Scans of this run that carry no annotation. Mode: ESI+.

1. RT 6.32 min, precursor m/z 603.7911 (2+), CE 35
88.039	12
120.080	95
121.083	16
169.060	17
175.118	25
235.107	9
284.087	30
285.090	9
302.097	21
403.161	17
404.164	11
431.155	15
432.157	12
445.251	57
446.253	30
544.240	14
545.242	12
563.252	16
574.293	43
575.296	38
595.287	12
605.293	16
645.330	81
646.333	100
647.335	27
758.414	19
759.417	47
760.418	11

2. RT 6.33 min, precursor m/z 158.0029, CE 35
60.986	24
75.935	9
78.997	100
95.085	9
97.007	93
106.992	54
125.002	25

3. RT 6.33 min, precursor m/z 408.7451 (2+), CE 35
72.081	11
84.044	13
84.080	29
86.096	100
102.055	9
126.055	25
129.102	51
132.102	41
144.065	5
154.049	11
171.076	19
178.285	7
189.087	59
197.128	5
205.097	9
214.155	6
217.082	53
228.170	11
233.019	6
316.150	5
329.199	14
329.700	6
356.228	11
408.745	7
501.340	10
572.302	9
600.407	19
685.388	6

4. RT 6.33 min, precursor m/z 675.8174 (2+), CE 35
102.054	9
117.065	5
120.080	14
145.060	10
175.119	9
178.289	4
187.071	9
244.092	3
274.103	7
284.087	4
428.140	6
445.251	22
446.151	8
574.293	17
575.209	4
575.296	4
593.219	4
645.330	46
646.333	10
666.811	6
667.313	5
675.817	100
706.303	7
758.414	26
759.417	8
905.482	15
906.485	6
1077.530	6

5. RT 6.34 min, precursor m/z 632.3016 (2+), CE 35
102.055	5
120.081	26
141.066	12
159.076	16
175.119	10
187.071	20
233.165	5
244.093	7
320.124	4
341.109	4
359.120	9
388.230	4
445.252	29
446.254	4
506.188	7
574.294	24
575.297	5
619.272	9
623.296	11
623.798	7
632.302	100
645.331	63
646.334	16
690.309	5
758.415	30
759.417	9
905.482	11
1077.530	4

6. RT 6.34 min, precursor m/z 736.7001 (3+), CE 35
129.101	10
136.075	26
142.122	4
147.112	5
187.143	9
212.102	6
213.086	6
215.138	9
237.123	5
278.112	5
360.191	5
492.244	5
665.656	4
730.694	5
731.030	6
731.360	8
736.699	100
858.925	26
859.427	23
859.928	8
894.198	5
915.946	6
916.449	5
997.480	11
997.980	14
998.482	6
1073.565	11
1074.567	6

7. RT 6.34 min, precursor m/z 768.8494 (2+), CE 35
120.081	5
141.066	4
159.076	3
175.119	6
187.071	8
256.093	2
274.103	3
313.115	3
445.252	14
460.168	4
574.294	10
632.216	2
645.331	21
646.334	3
675.818	6
676.320	3
758.415	14
759.418	2
759.845	7
760.346	5
768.850	100
892.367	4
905.483	12
906.486	3
963.404	2
1020.510	4
1077.531	14
1078.533	4

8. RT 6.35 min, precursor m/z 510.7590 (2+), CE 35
86.096	36
120.081	22
129.102	5
157.133	5
158.092	6
175.086	9
175.119	14
178.289	6
185.128	5
217.097	5
235.108	100
236.111	9
263.102	55
264.106	6
376.186	22
379.711	12
388.230	5
445.251	37
446.254	7
447.223	8
510.758	5
574.293	38
575.295	9
576.265	5
645.330	52
646.333	14
758.414	17
759.416	5

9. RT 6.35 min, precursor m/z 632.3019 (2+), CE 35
120.080	75
121.084	13
141.065	34
159.076	37
175.119	18
178.285	57
187.071	45
243.144	19
244.093	16
359.119	20
445.250	74
446.254	38
506.191	19
574.293	47
575.296	43
620.274	17
623.795	29
624.298	17
633.804	48
645.329	100
646.333	92
647.332	19
691.311	17
758.412	44
759.416	48
905.486	17
906.481	29
1078.521	13

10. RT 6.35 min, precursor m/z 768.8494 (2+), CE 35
120.080	33
141.066	28
145.061	17
159.076	23
175.119	34
187.071	51
274.103	26
445.251	73
446.254	32
460.167	22
574.293	50
575.296	32
632.802	18
645.330	100
646.333	70
676.318	40
758.413	37
759.416	64
760.344	57
760.845	29
770.352	52
905.480	37
906.484	61
907.487	17
1021.510	26
1077.527	31
1078.531	76
1079.535	22

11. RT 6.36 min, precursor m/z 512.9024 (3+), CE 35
102.054	18
120.080	38
141.065	16
159.076	13
175.119	18
178.285	24
178.294	10
187.071	22
201.087	13
274.103	10
323.168	11
388.230	22
428.142	9
445.251	100
446.255	19
556.283	9
574.293	75
575.296	17
632.215	8
645.331	74
646.333	17
758.416	12
761.272	16
779.284	33
780.284	10
874.358	12
892.367	27
893.373	11

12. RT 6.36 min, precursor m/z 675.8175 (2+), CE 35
102.054	51
120.080	67
145.060	52
175.119	45
178.289	68
187.071	32
243.145	21
255.109	22
274.104	28
284.088	23
410.272	19
428.139	19
445.250	61
446.150	31
446.254	32
574.292	42
575.296	25
645.329	100
646.332	86
677.320	77
707.307	32
758.415	38
759.414	50
760.413	21
906.483	53
1027.042	20
1078.528	27
1280.315	21

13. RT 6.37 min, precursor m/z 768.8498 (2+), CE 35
120.080	17
141.066	11
159.076	9
175.118	16
178.285	49
178.295	11
187.071	13
236.548	8
274.102	10
445.251	22
446.254	10
457.254	8
575.296	14
645.331	38
646.333	27
647.335	19
676.822	18
758.412	14
759.419	15
760.421	12
760.848	22
770.353	100
770.855	20
906.487	11
907.487	16
1022.515	7
1078.532	17
1079.531	17

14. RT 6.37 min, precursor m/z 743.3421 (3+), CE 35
120.081	17
240.134	10
337.151	6
497.199	8
578.305	7
654.636	7
680.349	20
680.850	18
681.352	6
737.341	6
737.670	28
738.003	37
738.336	22
738.670	8
743.343	100
744.869	16
745.371	15
745.872	7
800.387	7
800.887	7
809.392	11
809.893	12
866.412	15
866.913	20
867.414	10
923.926	12
924.427	14
924.929	9

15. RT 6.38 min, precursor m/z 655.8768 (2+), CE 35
120.080	3
129.102	5
130.086	2
147.112	3
169.133	4
178.288	8
197.128	1
213.086	9
226.154	3
269.124	6
290.186	4
294.181	4
307.212	8
308.196	4
325.223	6
326.170	7
388.198	3
425.240	1
493.769	2
522.292	2
545.269	2
562.297	18
563.301	5
647.369	2
655.876	100
661.363	2
749.456	3
986.530	3

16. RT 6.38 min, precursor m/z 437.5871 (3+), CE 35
120.081	8
129.102	10
130.086	5
147.113	6
155.081	13
169.133	5
213.087	12
226.155	6
269.124	22
281.652	42
282.154	10
290.186	6
294.181	9
307.213	15
325.223	14
326.171	8
388.198	9
416.193	5
465.245	9
537.302	23
538.305	7
562.297	100
563.300	29
650.386	90
651.389	28
652.392	6
749.454	13
750.456	6

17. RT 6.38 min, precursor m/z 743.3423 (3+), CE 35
120.081	38
240.134	23
497.199	18
578.806	17
654.636	15
680.349	31
680.851	53
681.352	28
732.330	14
737.674	29
738.003	100
738.337	71
738.671	42
739.005	17
744.871	18
745.012	19
745.372	55
745.873	29
800.888	21
809.893	39
810.395	19
866.412	15
866.914	55
867.415	32
867.916	17
924.428	47
924.929	28
925.430	16

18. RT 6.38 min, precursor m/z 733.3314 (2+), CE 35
120.081	16
175.071	9
175.119	14
185.056	20
187.071	17
203.066	6
242.077	17
244.093	6
389.130	10
445.252	33
561.179	7
574.294	24
632.302	12
632.804	7
645.331	56
646.334	12
708.247	8
724.326	13
724.828	9
733.331	100
758.415	34
759.417	10
821.330	11
905.483	24
906.486	10
1020.510	7
1077.531	23
1078.533	11

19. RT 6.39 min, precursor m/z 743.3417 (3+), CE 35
120.080	27
240.134	18
337.150	13
654.968	20
680.348	17
680.849	37
681.351	41
681.851	16
732.660	14
738.007	34
738.335	100
738.669	51
739.003	31
745.012	46
745.317	14
745.369	21
745.873	32
801.388	17
809.893	13
810.393	29
866.913	28
867.415	58
867.917	18
868.415	17
924.427	18
924.928	49
925.429	13
981.947	13

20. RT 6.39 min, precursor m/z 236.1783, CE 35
58.065	5
86.096	100
87.099	54

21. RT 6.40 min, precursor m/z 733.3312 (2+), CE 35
120.081	40
175.071	21
175.119	37
185.056	50
187.071	43
242.077	46
389.130	22
445.252	72
446.255	35
574.294	49
575.297	35
632.804	30
645.331	100
646.334	83
647.337	18
724.828	42
725.329	19
734.835	44
758.415	50
759.418	64
821.331	15
822.334	20
905.483	25
906.486	52
1021.513	16
1077.531	18
1078.533	58
1079.537	18

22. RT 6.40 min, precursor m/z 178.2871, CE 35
43.018	73
45.033	66
55.934	98
63.942	100
68.942	54
80.945	46
84.959	51
111.982	42
129.039	45
148.807	41
149.857	52

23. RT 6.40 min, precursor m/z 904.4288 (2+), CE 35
129.102	23
136.075	14
157.133	39
178.284	17
185.128	19
212.102	14
213.086	22
242.149	19
313.186	57
342.129	17
361.153	48
426.270	13
489.248	13
527.318	19
644.287	27
672.371	16
804.423	20
812.369	16
812.868	15
895.423	19
895.920	20
896.419	14
904.428	100
1004.434	55
1005.436	27
1118.476	30
1119.476	15
1281.535	16

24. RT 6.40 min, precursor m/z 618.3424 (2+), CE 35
101.070	4
129.102	18
130.086	4
147.112	5
159.091	12
178.283	4
178.293	6
197.128	5
225.123	4
227.102	4
239.149	3
240.134	6
288.170	2
316.165	2
324.154	5
333.191	9
353.182	6
413.181	2
510.232	2
528.244	4
552.350	2
559.287	5
562.333	5
580.344	17
581.349	4
618.342	100
656.339	24
657.342	8

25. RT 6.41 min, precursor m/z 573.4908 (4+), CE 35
120.080	100
121.084	8
178.285	10
504.769	41
505.271	45
545.253	9
545.587	10
559.978	26
560.230	23
560.479	10
563.985	12
564.231	22
564.483	34
564.735	44
564.983	18
568.737	26
568.987	52
569.237	48
569.487	16
569.738	8
578.303	63
578.805	52
579.307	18
637.152	8
680.348	34
680.850	21
681.349	9
694.363	8

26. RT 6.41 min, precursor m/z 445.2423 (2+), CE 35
84.081	5
86.096	12
120.081	7
129.102	7
147.113	6
155.081	12
183.113	4
201.123	100
202.126	8
229.118	58
230.122	5
269.124	18
281.653	8
294.181	6
328.186	12
331.187	5
388.197	7
416.193	4
465.245	5
562.297	65
563.300	22
661.365	8

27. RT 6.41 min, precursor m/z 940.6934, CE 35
79.879	76
202.228	100
309.989	81
398.984	79
445.106	78

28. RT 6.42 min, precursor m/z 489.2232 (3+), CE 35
102.055	21
120.080	33
149.600	10
149.610	17
149.620	15
149.629	9
175.071	16
175.119	17
187.071	13
201.086	11
203.066	10
242.077	9
388.230	20
445.251	100
446.255	20
543.168	8
561.178	11
574.294	64
575.297	12
645.331	69
646.333	22
690.234	11
708.246	29
709.250	10
758.416	8
803.319	8
821.331	20
892.368	11

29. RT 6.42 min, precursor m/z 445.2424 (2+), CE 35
84.081	8
86.096	13
120.081	10
129.102	8
147.113	7
155.081	12
156.102	4
178.286	7
183.113	4
201.123	100
202.127	26
229.118	54
230.122	17
269.124	15
270.127	6
282.154	8
294.181	6
328.187	10
329.190	7
331.689	5
338.092	5
384.079	4
388.198	5
389.201	4
562.297	34
563.300	62
564.303	16
662.370	7

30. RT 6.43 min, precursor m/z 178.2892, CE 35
45.033	30
55.934	100
63.942	35
73.028	40
80.945	29
81.953	33
91.054	88
96.937	33
105.069	27
107.072	31
114.971	58
116.966	32
138.090	29

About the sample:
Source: Homo sapiens
Mass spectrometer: Thermo Orbitrap Fusion Lumos Tribrid
Run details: time: day 28 after CAR T infusion; treatment: CD19 CAR T cell therapy; clinical group: leukemia, short-term responder to CD19 CAR T therapy; method: reversed-phase positive; material: bone marrow serum; outcome: Short term responders
Title: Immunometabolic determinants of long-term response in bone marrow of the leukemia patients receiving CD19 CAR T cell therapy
